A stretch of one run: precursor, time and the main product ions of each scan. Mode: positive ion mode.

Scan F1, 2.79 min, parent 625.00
big peaks [> 40 %]: 273.094 / 261.131
mid-size peaks [10–40 %]: 108.045 / 240.160 / 258.170 / 204.981 / 275.109 / 215.053 / 138.055 / 147.045

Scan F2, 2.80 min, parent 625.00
big peaks [> 40 %]: 273.094 / 261.131
mid-size peaks [10–40 %]: 108.045 / 240.159 / 258.170 / 275.110 / 204.981 / 99.008 / 215.052 / 138.055

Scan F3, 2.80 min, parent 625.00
big peaks [> 40 %]: 273.094 / 261.131
mid-size peaks [10–40 %]: 275.110 / 108.045 / 240.160 / 258.170 / 99.008 / 204.981 / 215.052 / 289.060

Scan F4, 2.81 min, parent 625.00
big peaks [> 40 %]: 273.094 / 261.131
mid-size peaks [10–40 %]: 275.110 / 108.045 / 258.171 / 240.160 / 99.008 / 204.981 / 289.060 / 215.052

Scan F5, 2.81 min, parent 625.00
big peaks [> 40 %]: 261.131 / 273.094
mid-size peaks [10–40 %]: 275.110 / 108.044 / 240.160 / 258.170 / 99.008 / 204.981 / 215.053 / 289.060

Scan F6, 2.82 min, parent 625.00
big peaks [> 40 %]: 261.131 / 273.095
mid-size peaks [10–40 %]: 108.045 / 258.171 / 240.159 / 204.981 / 275.110 / 99.008 / 215.052 / 289.060

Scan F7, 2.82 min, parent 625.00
big peaks [> 40 %]: 261.131 / 273.095
mid-size peaks [10–40 %]: 108.045 / 204.981 / 258.171 / 240.160 / 215.053 / 262.135 / 275.109 / 99.008

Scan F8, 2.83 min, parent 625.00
big peaks [> 40 %]: 261.131 / 273.095
mid-size peaks [10–40 %]: 204.981 / 108.045 / 258.170 / 240.159 / 262.135 / 215.053
small peaks [≤ 10 %]: 130.066 / 147.045

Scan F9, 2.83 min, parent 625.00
big peaks [> 40 %]: 261.131
mid-size peaks [10–40 %]: 273.095 / 204.981 / 108.045 / 262.134 / 258.170 / 240.159
small peaks [≤ 10 %]: 215.053 / 100.112 / 147.045

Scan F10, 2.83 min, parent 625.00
big peaks [> 40 %]: 261.131
mid-size peaks [10–40 %]: 273.095 / 204.981 / 262.135 / 108.044
small peaks [≤ 10 %]: 215.053 / 240.160 / 258.170 / 100.112 / 193.966

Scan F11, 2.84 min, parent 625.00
big peaks [> 40 %]: 261.131
mid-size peaks [10–40 %]: 273.094 / 204.981 / 262.134
small peaks [≤ 10 %]: 215.053 / 108.045 / 100.112 / 258.170 / 240.159 / 193.966

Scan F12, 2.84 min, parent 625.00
big peaks [> 40 %]: 261.131
mid-size peaks [10–40 %]: 273.094 / 204.981 / 215.052 / 262.135
small peaks [≤ 10 %]: 108.045 / 99.008 / 147.044 / 193.967 / 100.112

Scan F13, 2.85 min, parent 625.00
big peaks [> 40 %]: 261.131 / 273.094
mid-size peaks [10–40 %]: 204.981 / 215.053 / 108.045 / 262.134
small peaks [≤ 10 %]: 147.045 / 99.008 / 130.065 / 193.966

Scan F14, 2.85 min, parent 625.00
big peaks [> 40 %]: 261.131 / 273.095 / 204.981
mid-size peaks [10–40 %]: 215.053 / 108.045 / 147.044 / 130.065 / 193.966 / 121.028 / 99.008

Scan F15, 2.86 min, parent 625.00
big peaks [> 40 %]: 273.094 / 261.131 / 204.981 / 215.053
mid-size peaks [10–40 %]: 108.045 / 147.045 / 246.962 / 193.966 / 130.065 / 371.007

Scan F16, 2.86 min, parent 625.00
big peaks [> 40 %]: 273.095 / 204.981 / 108.045
mid-size peaks [10–40 %]: 261.132 / 246.961 / 215.053 / 120.056 / 147.045 / 193.966 / 371.008

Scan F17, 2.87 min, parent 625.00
big peaks [> 40 %]: 204.981 / 273.095 / 108.045 / 246.962 / 120.057
mid-size peaks [10–40 %]: 193.966 / 96.045 / 147.045 / 371.008 / 215.053

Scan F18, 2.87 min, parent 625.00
big peaks [> 40 %]: 204.981 / 273.095 / 108.044 / 246.962 / 120.057
mid-size peaks [10–40 %]: 96.045 / 193.966 / 371.007 / 147.045 / 160.991

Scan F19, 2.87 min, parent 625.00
big peaks [> 40 %]: 204.981 / 273.095 / 246.962 / 108.045 / 120.057
mid-size peaks [10–40 %]: 96.045 / 193.966 / 371.007 / 147.045 / 138.055

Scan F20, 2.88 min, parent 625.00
big peaks [> 40 %]: 204.981 / 273.094
mid-size peaks [10–40 %]: 246.962 / 96.045 / 193.966 / 120.057 / 371.007 / 108.045 / 138.055 / 121.029

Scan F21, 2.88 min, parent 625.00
big peaks [> 40 %]: 204.981 / 273.094
mid-size peaks [10–40 %]: 371.007 / 96.044 / 193.966 / 138.055 / 160.991 / 121.028 / 246.962 / 352.996

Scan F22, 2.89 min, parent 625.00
big peaks [> 40 %]: 204.981 / 273.094
mid-size peaks [10–40 %]: 371.007 / 193.966 / 96.044 / 121.028 / 160.991 / 352.996 / 138.055 / 147.045

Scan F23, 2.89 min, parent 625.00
big peaks [> 40 %]: 204.981 / 273.095 / 96.045
mid-size peaks [10–40 %]: 371.008 / 121.029 / 65.039 / 193.966 / 55.054 / 352.998 / 160.991

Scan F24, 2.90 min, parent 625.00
big peaks [> 40 %]: 204.981 / 273.094
mid-size peaks [10–40 %]: 371.007 / 193.966 / 121.028 / 96.045 / 160.991 / 352.997 / 147.045 / 293.030

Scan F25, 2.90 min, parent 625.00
big peaks [> 40 %]: 204.981 / 273.095
mid-size peaks [10–40 %]: 371.008 / 193.966 / 96.045 / 121.029 / 160.991 / 352.997 / 147.045 / 237.956

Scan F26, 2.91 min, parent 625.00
big peaks [> 40 %]: 204.981 / 273.095
mid-size peaks [10–40 %]: 371.008 / 193.966 / 96.045 / 121.029 / 160.991 / 352.997 / 147.045 / 293.030

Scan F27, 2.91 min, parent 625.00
big peaks [> 40 %]: 204.981 / 273.094
mid-size peaks [10–40 %]: 96.045 / 371.007 / 193.966 / 121.028 / 160.991 / 147.045 / 352.997 / 293.030

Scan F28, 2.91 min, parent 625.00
big peaks [> 40 %]: 273.095 / 204.981 / 96.044
mid-size peaks [10–40 %]: 371.007 / 193.966 / 121.028 / 147.044 / 160.991 / 158.096 / 177.056

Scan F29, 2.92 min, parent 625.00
big peaks [> 40 %]: 273.094 / 96.045 / 204.981
mid-size peaks [10–40 %]: 147.045 / 177.056 / 158.096 / 371.007 / 193.966 / 190.123 / 215.053

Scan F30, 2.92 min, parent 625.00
big peaks [> 40 %]: 273.095 / 96.045
mid-size peaks [10–40 %]: 204.981 / 177.055 / 147.044 / 178.123 / 158.096 / 215.053 / 138.055 / 190.123

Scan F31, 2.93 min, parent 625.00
big peaks [> 40 %]: 273.094 / 96.045 / 177.055
mid-size peaks [10–40 %]: 147.044 / 178.123 / 158.096 / 138.055 / 215.053 / 145.028 / 204.981

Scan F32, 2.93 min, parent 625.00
big peaks [> 40 %]: 273.095 / 96.045 / 177.055
mid-size peaks [10–40 %]: 147.044 / 158.096 / 215.053 / 138.055 / 145.029 / 178.123 / 152.070

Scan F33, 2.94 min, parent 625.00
big peaks [> 40 %]: 273.095 / 96.045 / 177.055 / 147.045
mid-size peaks [10–40 %]: 158.096 / 138.055 / 215.053 / 152.070 / 145.029 / 112.112

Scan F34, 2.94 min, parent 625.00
big peaks [> 40 %]: 273.095 / 147.045 / 96.045 / 177.055
mid-size peaks [10–40 %]: 158.096 / 138.055 / 215.053 / 152.070 / 112.112 / 145.029

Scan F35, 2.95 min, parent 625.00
big peaks [> 40 %]: 273.095 / 147.045 / 177.055
mid-size peaks [10–40 %]: 96.045 / 138.055 / 158.096 / 215.053 / 152.070 / 127.098 / 393.247

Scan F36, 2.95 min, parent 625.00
big peaks [> 40 %]: 147.045 / 273.095
mid-size peaks [10–40 %]: 138.055 / 177.055 / 127.098 / 215.054 / 96.045 / 112.112 / 152.069 / 158.096

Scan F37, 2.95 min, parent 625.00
big peaks [> 40 %]: 147.045 / 273.095
mid-size peaks [10–40 %]: 138.055 / 177.055 / 127.097 / 215.053 / 112.112 / 84.960 / 91.055 / 119.050

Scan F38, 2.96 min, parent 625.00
big peaks [> 40 %]: 147.045 / 273.095
mid-size peaks [10–40 %]: 138.055 / 177.055 / 215.053 / 112.112 / 127.097 / 279.093 / 84.960 / 91.054

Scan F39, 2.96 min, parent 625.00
big peaks [> 40 %]: 147.046 / 273.095 / 138.055 / 177.055
mid-size peaks [10–40 %]: 215.053 / 112.112 / 149.024 / 84.960 / 279.093 / 389.106

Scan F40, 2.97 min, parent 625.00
big peaks [> 40 %]: 147.046 / 273.095 / 177.055 / 138.055
mid-size peaks [10–40 %]: 112.113 / 215.053 / 114.101 / 389.106 / 149.024 / 214.144

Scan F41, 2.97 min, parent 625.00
big peaks [> 40 %]: 147.046 / 177.055 / 138.055 / 273.094
mid-size peaks [10–40 %]: 114.099 / 389.106 / 112.112 / 145.029 / 215.053 / 149.024

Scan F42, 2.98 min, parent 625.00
big peaks [> 40 %]: 147.045 / 138.055 / 177.054
mid-size peaks [10–40 %]: 273.094 / 114.099 / 389.105 / 112.113 / 166.050 / 145.028 / 279.093

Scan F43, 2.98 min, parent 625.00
big peaks [> 40 %]: 147.045 / 138.055
mid-size peaks [10–40 %]: 177.055 / 114.098 / 389.105 / 112.112 / 273.095 / 166.051 / 281.148 / 345.152

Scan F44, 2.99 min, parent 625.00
big peaks [> 40 %]: 147.045 / 138.055
mid-size peaks [10–40 %]: 114.097 / 177.055 / 112.113 / 281.147 / 345.152 / 389.106 / 166.051 / 119.050

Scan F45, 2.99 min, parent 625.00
big peaks [> 40 %]: 147.045 / 138.055
mid-size peaks [10–40 %]: 114.098 / 177.056 / 112.112 / 345.152 / 105.034 / 389.105 / 281.148 / 277.165

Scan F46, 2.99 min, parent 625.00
big peaks [> 40 %]: 147.045
mid-size peaks [10–40 %]: 138.055 / 114.100 / 105.034 / 277.166 / 112.113 / 119.050 / 319.136 / 345.151 / 108.045

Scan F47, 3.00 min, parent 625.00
big peaks [> 40 %]: 147.045
mid-size peaks [10–40 %]: 138.055 / 114.101 / 277.166 / 105.034 / 119.049
small peaks [≤ 10 %]: 319.136 / 148.048 / 218.120 / 112.112

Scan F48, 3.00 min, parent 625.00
big peaks [> 40 %]: 147.045
mid-size peaks [10–40 %]: 277.166 / 114.102 / 119.049 / 138.055
small peaks [≤ 10 %]: 148.048 / 218.119 / 105.034 / 217.133 / 91.055

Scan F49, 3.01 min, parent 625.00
big peaks [> 40 %]: 147.045
mid-size peaks [10–40 %]: 277.166 / 114.102 / 119.050
small peaks [≤ 10 %]: 148.048 / 218.120 / 138.055 / 217.134 / 319.136 / 260.140

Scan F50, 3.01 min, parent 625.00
big peaks [> 40 %]: 147.045
mid-size peaks [10–40 %]: 277.166 / 119.050 / 114.102
small peaks [≤ 10 %]: 319.136 / 148.048 / 138.055 / 217.133 / 218.119 / 260.140

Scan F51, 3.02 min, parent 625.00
big peaks [> 40 %]: 147.045
mid-size peaks [10–40 %]: 277.166 / 114.102 / 319.137 / 119.049 / 305.158 / 138.055
small peaks [≤ 10 %]: 148.048 / 108.045 / 218.119

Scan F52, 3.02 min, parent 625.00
big peaks [> 40 %]: 147.045
mid-size peaks [10–40 %]: 305.157 / 138.055 / 319.136 / 114.102 / 277.166 / 108.045 / 119.050 / 393.247 / 112.113

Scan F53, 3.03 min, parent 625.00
big peaks [> 40 %]: 147.046 / 305.158 / 138.055
mid-size peaks [10–40 %]: 319.137 / 108.045 / 317.121 / 112.113 / 393.247 / 389.106 / 114.102

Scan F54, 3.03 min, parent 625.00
big peaks [> 40 %]: 305.157 / 138.055 / 147.045 / 319.137 / 317.121
mid-size peaks [10–40 %]: 108.045 / 393.247 / 389.106 / 112.112 / 157.050

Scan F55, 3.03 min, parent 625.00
big peaks [> 40 %]: 305.157 / 138.055 / 319.136 / 317.120
mid-size peaks [10–40 %]: 147.045 / 393.246 / 389.106 / 112.112 / 108.045 / 157.050

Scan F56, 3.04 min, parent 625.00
big peaks [> 40 %]: 305.157 / 138.055 / 319.136
mid-size peaks [10–40 %]: 317.120 / 393.246 / 389.106 / 112.112 / 157.050 / 108.045 / 147.045

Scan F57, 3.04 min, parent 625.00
big peaks [> 40 %]: 305.157
mid-size peaks [10–40 %]: 319.137 / 138.055 / 317.121 / 393.246 / 389.106 / 157.050 / 112.112 / 108.045 / 100.112

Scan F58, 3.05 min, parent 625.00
big peaks [> 40 %]: 305.157
mid-size peaks [10–40 %]: 319.136 / 393.247 / 138.055 / 317.120 / 389.106 / 157.050 / 112.112 / 130.051 / 108.045

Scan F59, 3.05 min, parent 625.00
big peaks [> 40 %]: 305.157
mid-size peaks [10–40 %]: 319.137 / 393.246 / 389.105 / 108.045 / 112.112 / 130.051 / 157.050 / 317.120 / 100.112

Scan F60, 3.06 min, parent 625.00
big peaks [> 40 %]: 305.157
mid-size peaks [10–40 %]: 319.137 / 108.045 / 389.106 / 130.052 / 393.247 / 112.113 / 306.161 / 157.050 / 100.112

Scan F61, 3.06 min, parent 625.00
big peaks [> 40 %]: 305.157
mid-size peaks [10–40 %]: 319.137 / 108.045 / 306.161 / 130.052 / 157.050 / 112.113 / 393.245 / 100.112 / 389.106

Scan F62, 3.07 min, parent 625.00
big peaks [> 40 %]: 305.157
mid-size peaks [10–40 %]: 108.045 / 319.136 / 157.050 / 306.161 / 130.052 / 100.112 / 112.112 / 393.246
small peaks [≤ 10 %]: 389.105

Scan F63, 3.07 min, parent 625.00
big peaks [> 40 %]: 305.157
mid-size peaks [10–40 %]: 108.045 / 157.050 / 306.161 / 319.137 / 130.052
small peaks [≤ 10 %]: 100.113 / 393.247 / 112.113 / 389.105

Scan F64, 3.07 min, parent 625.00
big peaks [> 40 %]: 305.157
mid-size peaks [10–40 %]: 108.044 / 157.050 / 306.161 / 319.137 / 130.051
small peaks [≤ 10 %]: 100.113 / 393.247 / 112.113 / 389.106

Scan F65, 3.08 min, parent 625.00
big peaks [> 40 %]: 305.157
mid-size peaks [10–40 %]: 306.162 / 130.051 / 108.045 / 157.049 / 319.136
small peaks [≤ 10 %]: 100.112 / 393.247 / 112.112 / 84.045

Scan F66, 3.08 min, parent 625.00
big peaks [> 40 %]: 305.157
mid-size peaks [10–40 %]: 130.051 / 306.161
small peaks [≤ 10 %]: 319.136 / 100.112 / 157.050 / 393.246 / 84.044 / 108.045 / 112.112

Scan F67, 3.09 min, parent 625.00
big peaks [> 40 %]: 305.157
mid-size peaks [10–40 %]: 130.051 / 306.161 / 319.136 / 100.112
small peaks [≤ 10 %]: 84.045 / 393.247 / 157.050 / 317.121 / 212.128

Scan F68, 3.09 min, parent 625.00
big peaks [> 40 %]: 305.157
mid-size peaks [10–40 %]: 130.051 / 306.161 / 319.136 / 100.112
small peaks [≤ 10 %]: 317.120 / 393.247 / 84.044 / 157.050 / 212.128

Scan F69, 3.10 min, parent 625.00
big peaks [> 40 %]: 305.157
mid-size peaks [10–40 %]: 130.051 / 306.161 / 319.136 / 317.120
small peaks [≤ 10 %]: 100.112 / 393.246 / 84.044 / 157.049 / 212.128

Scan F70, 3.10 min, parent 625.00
big peaks [> 40 %]: 305.157
mid-size peaks [10–40 %]: 306.161 / 319.136
small peaks [≤ 10 %]: 130.051 / 317.120 / 393.246 / 495.234 / 100.112 / 157.050 / 389.106

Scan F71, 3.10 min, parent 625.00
big peaks [> 40 %]: 305.157
mid-size peaks [10–40 %]: 306.161 / 319.136
small peaks [≤ 10 %]: 393.246 / 495.235 / 389.105 / 317.120 / 130.051 / 112.112 / 157.050

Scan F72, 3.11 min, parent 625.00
big peaks [> 40 %]: 305.157
mid-size peaks [10–40 %]: 306.161 / 319.136
small peaks [≤ 10 %]: 393.246 / 389.105 / 112.112 / 495.234 / 100.112 / 157.051 / 451.214

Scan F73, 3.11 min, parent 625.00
big peaks [> 40 %]: 305.157
mid-size peaks [10–40 %]: 306.161 / 319.136
small peaks [≤ 10 %]: 393.246 / 389.105 / 112.112 / 451.215 / 284.128 / 100.112 / 333.116

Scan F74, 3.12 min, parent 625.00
big peaks [> 40 %]: 305.157
mid-size peaks [10–40 %]: 319.136 / 306.162
small peaks [≤ 10 %]: 393.246 / 112.113 / 284.128 / 100.112 / 451.214 / 389.105 / 261.130

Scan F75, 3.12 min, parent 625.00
big peaks [> 40 %]: 305.157
mid-size peaks [10–40 %]: 319.137 / 306.161 / 393.247
small peaks [≤ 10 %]: 261.132 / 284.128 / 112.112 / 100.113 / 451.215 / 358.270

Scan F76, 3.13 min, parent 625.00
big peaks [> 40 %]: 305.157
mid-size peaks [10–40 %]: 319.137 / 306.161 / 393.246
small peaks [≤ 10 %]: 261.131 / 284.128 / 112.112 / 100.112 / 130.159 / 358.270

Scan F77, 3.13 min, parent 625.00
big peaks [> 40 %]: 305.157
mid-size peaks [10–40 %]: 319.136 / 306.161 / 393.247
small peaks [≤ 10 %]: 261.131 / 284.129 / 112.112 / 100.112 / 130.159 / 451.215

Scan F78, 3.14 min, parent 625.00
big peaks [> 40 %]: 305.157
mid-size peaks [10–40 %]: 319.136 / 393.247 / 306.161
small peaks [≤ 10 %]: 284.128 / 261.131 / 112.112 / 305.334 / 100.112 / 114.093

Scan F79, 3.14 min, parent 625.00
big peaks [> 40 %]: 305.157
mid-size peaks [10–40 %]: 306.161 / 393.246
small peaks [≤ 10 %]: 319.137 / 305.334 / 112.112 / 284.128 / 307.165 / 394.249 / 100.112

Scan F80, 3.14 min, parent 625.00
big peaks [> 40 %]: 305.157
mid-size peaks [10–40 %]: 306.161 / 393.247
small peaks [≤ 10 %]: 305.334 / 112.113 / 284.129 / 319.137 / 307.165 / 394.248 / 100.112

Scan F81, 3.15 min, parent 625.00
big peaks [> 40 %]: 305.157
mid-size peaks [10–40 %]: 306.161 / 393.247
small peaks [≤ 10 %]: 305.334 / 112.112 / 284.128 / 307.165 / 394.250 / 100.112 / 149.023

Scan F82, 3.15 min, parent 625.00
big peaks [> 40 %]: 305.157
mid-size peaks [10–40 %]: 393.247 / 306.161
small peaks [≤ 10 %]: 112.112 / 284.128 / 305.334 / 149.024 / 394.248 / 307.165 / 100.113

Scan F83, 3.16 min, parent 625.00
big peaks [> 40 %]: 305.157
mid-size peaks [10–40 %]: 393.247 / 306.161
small peaks [≤ 10 %]: 112.112 / 284.127 / 394.250 / 149.023 / 451.214 / 120.081 / 152.070

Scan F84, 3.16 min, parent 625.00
big peaks [> 40 %]: 305.157 / 393.246
mid-size peaks [10–40 %]: 284.128 / 112.112 / 306.162 / 394.249
small peaks [≤ 10 %]: 149.023 / 186.055 / 302.139 / 120.081

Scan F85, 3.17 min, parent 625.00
big peaks [> 40 %]: 393.247 / 305.157
mid-size peaks [10–40 %]: 284.128 / 112.112 / 394.249 / 186.055 / 149.024 / 302.139 / 120.081
small peaks [≤ 10 %]: 177.055

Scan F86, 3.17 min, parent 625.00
big peaks [> 40 %]: 393.246
mid-size peaks [10–40 %]: 284.128 / 112.112 / 394.250 / 305.157 / 186.056 / 302.139
small peaks [≤ 10 %]: 149.024 / 120.081 / 177.055

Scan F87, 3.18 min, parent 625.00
big peaks [> 40 %]: 393.246
mid-size peaks [10–40 %]: 284.127 / 112.112 / 394.249 / 186.055 / 302.138 / 149.024 / 120.081 / 177.055 / 114.092

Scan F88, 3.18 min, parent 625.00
big peaks [> 40 %]: 393.246 / 284.128 / 112.112
mid-size peaks [10–40 %]: 394.250 / 177.055 / 114.094 / 149.024 / 120.080 / 147.045 / 108.044

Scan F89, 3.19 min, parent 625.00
big peaks [> 40 %]: 393.247 / 112.112
mid-size peaks [10–40 %]: 284.129 / 177.056 / 120.081 / 149.024 / 147.046 / 389.177 / 279.093 / 207.066

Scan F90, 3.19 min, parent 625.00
big peaks [> 40 %]: 112.112 / 393.246 / 177.055
mid-size peaks [10–40 %]: 120.081 / 425.141 / 149.024 / 147.045 / 284.128 / 389.178 / 279.093

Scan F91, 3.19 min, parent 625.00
big peaks [> 40 %]: 112.112 / 177.055 / 425.142
mid-size peaks [10–40 %]: 393.246 / 120.080 / 389.177 / 147.046 / 279.094 / 127.073 / 91.054

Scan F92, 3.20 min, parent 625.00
big peaks [> 40 %]: 112.112 / 425.141 / 177.055
mid-size peaks [10–40 %]: 120.081 / 389.177 / 149.023 / 100.112 / 91.054 / 115.054 / 112.039

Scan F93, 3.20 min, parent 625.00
big peaks [> 40 %]: 112.112 / 425.141
mid-size peaks [10–40 %]: 177.055 / 389.177 / 120.081 / 100.112 / 112.040 / 149.024 / 115.054 / 91.054

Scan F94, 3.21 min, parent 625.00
big peaks [> 40 %]: 112.112 / 425.142 / 177.055
mid-size peaks [10–40 %]: 389.177 / 100.112 / 149.024 / 120.081 / 109.076 / 91.055 / 112.040

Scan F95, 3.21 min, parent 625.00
big peaks [> 40 %]: 112.112 / 177.055 / 425.141
mid-size peaks [10–40 %]: 389.177 / 149.023 / 109.076 / 120.081 / 100.112 / 127.073 / 115.054

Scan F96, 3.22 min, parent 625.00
big peaks [> 40 %]: 112.112 / 177.055 / 389.178 / 425.142
mid-size peaks [10–40 %]: 149.024 / 91.055 / 127.073 / 470.370 / 380.214 / 145.028

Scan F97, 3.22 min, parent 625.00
big peaks [> 40 %]: 177.055 / 112.112
mid-size peaks [10–40 %]: 389.178 / 145.029 / 470.371 / 307.176 / 380.214 / 127.074 / 115.054 / 112.040

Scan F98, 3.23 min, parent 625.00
big peaks [> 40 %]: 177.055
mid-size peaks [10–40 %]: 145.029 / 307.176 / 389.177 / 112.112 / 470.369 / 380.214 / 114.099 / 169.076 / 115.054

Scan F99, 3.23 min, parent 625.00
big peaks [> 40 %]: 177.055
mid-size peaks [10–40 %]: 145.028 / 307.176 / 389.177 / 114.100 / 112.112 / 112.040 / 470.370 / 380.215
small peaks [≤ 10 %]: 275.146

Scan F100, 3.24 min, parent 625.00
big peaks [> 40 %]: 177.055
mid-size peaks [10–40 %]: 145.028 / 307.176 / 112.039 / 389.177 / 114.101 / 112.112 / 178.058 / 470.369 / 393.245

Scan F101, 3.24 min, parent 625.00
big peaks [> 40 %]: 177.055
mid-size peaks [10–40 %]: 145.028 / 307.176 / 112.040 / 389.177 / 112.113 / 114.101 / 169.076 / 393.245 / 392.215

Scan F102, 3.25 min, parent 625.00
big peaks [> 40 %]: 177.055 / 389.177
mid-size peaks [10–40 %]: 112.040 / 145.029 / 307.176 / 112.113 / 190.123 / 393.245 / 596.290 / 169.077

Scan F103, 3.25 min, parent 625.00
big peaks [> 40 %]: 177.055 / 389.178 / 112.040 / 393.245 / 112.112
mid-size peaks [10–40 %]: 190.123 / 169.077 / 216.149 / 149.024 / 145.029

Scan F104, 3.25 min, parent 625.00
big peaks [> 40 %]: 389.178 / 177.055 / 393.244 / 380.216 / 204.981 / 169.077 / 112.112 / 149.024 / 596.291 / 112.040

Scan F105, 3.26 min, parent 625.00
big peaks [> 40 %]: 389.177 / 393.245 / 204.981 / 357.018 / 184.074 / 112.112 / 149.023 / 385.971 / 169.077 / 380.215

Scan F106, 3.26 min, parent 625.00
big peaks [> 40 %]: 389.177 / 393.246 / 204.981 / 357.019 / 169.076 / 385.972 / 112.112 / 149.024 / 184.074 / 115.054

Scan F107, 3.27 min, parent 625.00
big peaks [> 40 %]: 389.177 / 169.076 / 393.246 / 204.981 / 115.054 / 357.018 / 385.972 / 149.023 / 112.112 / 617.148

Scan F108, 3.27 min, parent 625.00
big peaks [> 40 %]: 389.178 / 393.246 / 169.076 / 115.054 / 204.981 / 357.019 / 385.972 / 149.023 / 112.112 / 617.148

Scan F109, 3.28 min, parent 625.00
big peaks [> 40 %]: 393.246 / 389.177 / 169.076 / 115.054 / 204.981 / 149.023 / 357.019
mid-size peaks [10–40 %]: 385.972 / 112.112 / 617.149

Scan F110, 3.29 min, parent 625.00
big peaks [> 40 %]: 393.247
mid-size peaks [10–40 %]: 389.178 / 169.076 / 115.055 / 204.981 / 149.024 / 357.019 / 385.972 / 112.112 / 394.249

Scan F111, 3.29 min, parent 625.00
big peaks [> 40 %]: 393.247
mid-size peaks [10–40 %]: 389.177 / 149.023 / 204.981 / 357.019 / 363.163 / 385.972 / 112.112 / 115.054 / 147.046

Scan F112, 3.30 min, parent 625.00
big peaks [> 40 %]: 393.247 / 389.178
mid-size peaks [10–40 %]: 147.046 / 363.163 / 149.024 / 204.981 / 357.018 / 112.112 / 385.973 / 349.180

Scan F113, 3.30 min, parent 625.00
big peaks [> 40 %]: 389.178 / 393.247 / 147.045 / 349.182 / 363.163 / 149.024 / 204.981 / 255.084 / 357.019 / 385.972

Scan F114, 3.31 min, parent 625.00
big peaks [> 40 %]: 349.182 / 389.177 / 363.163 / 147.045 / 149.024 / 255.084 / 357.020 / 204.981 / 385.972 / 112.112

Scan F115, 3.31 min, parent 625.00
big peaks [> 40 %]: 349.183 / 363.163 / 255.085 / 389.177 / 149.024 / 147.045 / 357.019 / 204.981
mid-size peaks [10–40 %]: 385.972 / 112.112

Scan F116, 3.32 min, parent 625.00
big peaks [> 40 %]: 349.182 / 255.084 / 363.163 / 149.024
mid-size peaks [10–40 %]: 204.981 / 357.019 / 385.972 / 425.143 / 389.177 / 112.112

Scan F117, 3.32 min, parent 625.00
big peaks [> 40 %]: 349.183 / 255.084
mid-size peaks [10–40 %]: 363.162 / 425.142 / 149.023 / 204.981 / 357.019 / 385.972 / 111.044 / 112.112

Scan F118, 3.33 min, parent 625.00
big peaks [> 40 %]: 349.182
mid-size peaks [10–40 %]: 255.084 / 425.142 / 363.162 / 149.024 / 204.981 / 357.019 / 385.972 / 111.045 / 350.186

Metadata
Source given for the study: cover crops
Setting: hydroponic
Material: root exudate
Method: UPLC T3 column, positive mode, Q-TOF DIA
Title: CoverCrop RootExudates LCMS/MS DIA
